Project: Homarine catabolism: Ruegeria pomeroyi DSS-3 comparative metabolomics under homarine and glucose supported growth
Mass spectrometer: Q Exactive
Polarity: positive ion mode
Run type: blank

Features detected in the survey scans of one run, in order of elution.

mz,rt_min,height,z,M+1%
245.095,11.53,1.7e4,-,-
280.992,11.53,1.6e4,-,-
277.961,11.55,1.5e4,-,-
338.870,11.56,1.6e4,-,-
139.050,11.58,1.8e4,-,-
378.862,11.61,1.6e4,-,-
365.105,11.63,7.9e4,-,-
106.050,11.63,3.1e4,-,-
170.042,11.63,1.4e4,-,-
171.076,11.64,4.1e4,-,-
162.009,11.64,3.5e4,-,-
365.977,11.64,1.8e4,-,-
192.024,11.66,1.6e5,1,7
60.058,11.66,1.6e5,-,-
207.998,11.66,2.4e4,-,-
360.150,11.66,2.0e4,-,-
279.903,11.66,1.7e4,-,-
268.061,11.66,1.6e4,-,-
102.055,11.68,1.1e5,-,-
316.188,11.68,7.0e4,-,-
214.006,11.68,4.2e4,-,-
226.038,11.68,4.1e4,-,-
233.038,11.68,3.0e4,-,-
211.057,11.68,1.9e4,-,-
249.016,11.68,1.5e4,-,-
252.083,11.69,3.4e4,-,-
250.178,11.69,2.8e4,-,-
253.999,11.69,1.5e4,-,-
60.067,11.71,2.5e4,-,-
227.034,11.71,2.1e4,-,-
546.182,11.73,1.8e4,-,-
154.100,11.73,1.6e4,-,-
94.046,11.74,9.3e4,-,-
100.076,11.76,1.2e5,-,-
360.324,11.76,1.6e4,-,-
245.095,11.76,1.5e4,-,-
95.024,11.77,1.1e5,-,-
84.912,11.77,2.0e4,-,-
120.056,11.77,1.5e4,-,-
233.915,11.77,1.5e4,-,-
160.097,11.77,1.5e4,-,-
146.092,11.79,2.4e4,-,-
136.087,11.79,1.5e4,-,-
155.118,11.79,1.5e4,-,-
140.037,11.80,3.6e4,-,-
161.128,11.80,2.8e4,-,-
352.259,11.80,2.1e4,-,-
315.301,11.80,2.0e4,-,-
147.080,11.80,1.5e4,-,-
355.368,11.80,1.5e4,-,-
106.053,11.82,2.4e4,-,-
86.061,11.83,1.7e5,-,-
138.091,11.83,6.8e4,-,-
89.042,11.83,6.8e4,-,-
392.116,11.83,6.3e4,-,-
375.139,11.83,6.3e4,-,-
141.000,11.83,6.2e4,-,-
169.080,11.83,5.7e4,-,-
60.067,11.83,3.5e4,-,-
461.128,11.83,2.2e4,-,-
483.110,11.83,2.2e4,-,-
92.071,11.83,2.2e4,-,-
150.066,11.83,2.0e4,-,-
730.297,11.83,1.9e4,-,-
100.087,11.83,1.5e4,-,-
399.128,11.85,1.0e5,-,-
731.302,11.85,6.9e4,-,-
355.164,11.85,6.4e4,-,-
186.107,11.85,4.3e4,-,-
434.137,11.85,2.7e4,-,-
370.184,11.85,2.0e4,-,-
455.123,11.85,1.9e4,-,-
108.058,11.85,1.8e4,-,-
418.159,11.85,1.8e4,-,-
193.134,11.85,1.6e4,-,-
533.087,11.85,1.5e4,-,-
209.154,11.85,1.5e4,-,-
198.128,11.85,1.5e4,-,-
744.129,11.87,3.1e4,-,-
204.117,11.87,2.5e4,-,-
122.027,11.87,2.3e4,-,-
435.104,11.87,2.3e4,-,-
131.118,11.87,1.8e4,-,-
398.124,11.87,1.5e4,-,-
416.216,11.87,1.4e4,-,-
337.153,11.88,1.3e5,-,-
151.070,11.88,9.6e4,-,-
133.059,11.88,9.1e4,-,-
588.234,11.88,8.5e4,-,-
102.046,11.88,8.4e4,-,-
301.132,11.88,4.2e4,-,-
374.195,11.88,4.2e4,-,-
389.973,11.88,3.7e4,-,-
399.115,11.88,3.4e4,-,-
395.118,11.88,2.8e4,-,-
722.147,11.88,2.6e4,-,-
76.040,11.88,1.9e4,-,-
167.107,11.88,1.8e4,-,-
587.230,11.88,1.8e4,-,-
104.107,11.88,1.6e4,-,-
344.014,11.90,3.5e4,-,-
366.109,11.90,2.1e4,-,-
73.048,11.90,2.0e4,-,-
319.142,11.90,1.9e4,-,-
336.150,11.90,1.7e4,-,-
302.019,11.90,1.7e4,-,-
415.102,11.90,1.4e4,-,-
363.036,11.92,4.1e4,-,-
700.166,11.92,1.8e4,-,-
270.118,11.92,1.6e4,-,-
367.991,11.93,8.0e4,1,17
433.103,11.93,2.5e4,-,-
151.097,11.95,1.8e4,-,-
139.050,11.95,1.8e4,-,-
245.078,11.96,1.5e4,-,-
89.072,11.98,3.1e4,-,-
160.061,11.99,1.4e4,-,-
145.986,12.01,3.6e4,-,-
163.075,12.01,3.2e4,-,-
188.055,12.03,2.1e4,-,-
114.055,12.03,1.5e4,-,-
141.000,12.04,6.4e4,-,-
93.041,12.04,3.2e4,-,-
210.037,12.04,2.6e4,-,-
301.977,12.04,2.1e4,-,-
80.948,12.04,1.7e4,-,-
316.285,12.04,1.4e4,-,-
164.007,12.06,2.1e4,-,-
416.847,12.06,1.7e4,-,-
134.045,12.07,2.0e4,-,-
199.984,12.07,1.7e4,-,-
278.995,12.09,8.5e4,1,19
259.950,12.09,2.7e4,-,-
279.903,12.09,1.8e4,-,-
415.905,12.09,1.6e4,-,-
397.894,12.09,1.6e4,-,-
315.920,12.09,1.6e4,-,-
234.918,12.11,1.5e4,-,-
298.909,12.12,2.8e4,-,-
337.928,12.12,2.3e4,-,-
375.887,12.12,1.5e4,-,-
137.984,12.14,5.7e4,-,-
139.050,12.16,1.9e4,-,-
353.905,12.16,1.5e4,-,-
300.977,12.17,7.9e4,-,-
176.103,12.17,2.5e4,-,-
159.076,12.17,2.3e4,-,-
60.058,12.21,1.5e5,-,-
106.053,12.25,1.8e4,-,-
226.047,12.29,9.4e4,-,-
382.002,12.29,2.2e4,-,-
474.894,12.29,1.9e4,-,-
228.045,12.29,1.6e4,-,-
330.088,12.30,4.6e4,-,-
182.997,12.30,2.9e4,-,-
94.546,12.30,1.7e4,-,-
346.066,12.30,1.6e4,-,-
189.005,12.32,1.3e5,-,-
227.081,12.32,1.0e5,1,9
243.059,12.32,5.9e4,-,-
311.057,12.32,4.4e4,-,-
265.041,12.32,3.3e4,-,-
333.038,12.32,3.1e4,-,-
204.979,12.32,2.3e4,-,-
202.033,12.32,2.2e4,-,-
224.014,12.32,2.0e4,-,-
208.049,12.32,1.9e4,-,-
162.998,12.32,1.7e4,-,-
360.020,12.32,1.5e4,-,-
60.058,12.34,1.5e5,-,-
248.029,12.34,4.2e4,-,-
228.997,12.34,3.4e4,-,-
186.055,12.34,1.6e4,-,-
264.007,12.37,1.7e4,-,-
127.025,12.39,9.5e4,-,-
60.058,12.40,1.4e5,-,-
94.046,12.42,9.1e4,-,-
195.013,12.42,6.6e4,-,-
232.968,12.42,3.4e4,-,-
277.053,12.42,3.3e4,-,-
190.057,12.42,3.1e4,-,-
258.021,12.42,2.3e4,-,-
106.053,12.42,2.0e4,-,-
293.030,12.42,1.8e4,-,-
215.988,12.42,1.7e4,-,-
216.994,12.44,1.7e5,-,-
238.976,12.44,3.8e4,-,-
172.024,12.44,3.0e4,-,-
258.009,12.44,2.5e4,-,-
214.057,12.44,2.2e4,-,-
359.909,12.45,1.7e4,-,-
256.974,12.45,1.6e4,-,-
107.967,12.45,1.6e4,-,-
294.972,12.47,2.3e4,-,-
117.103,12.47,1.6e4,-,-
96.056,12.49,2.4e4,-,-
84.058,12.49,2.4e4,-,-
436.853,12.49,2.0e4,-,-
147.984,12.49,1.9e4,-,-
86.097,12.49,1.5e4,-,-
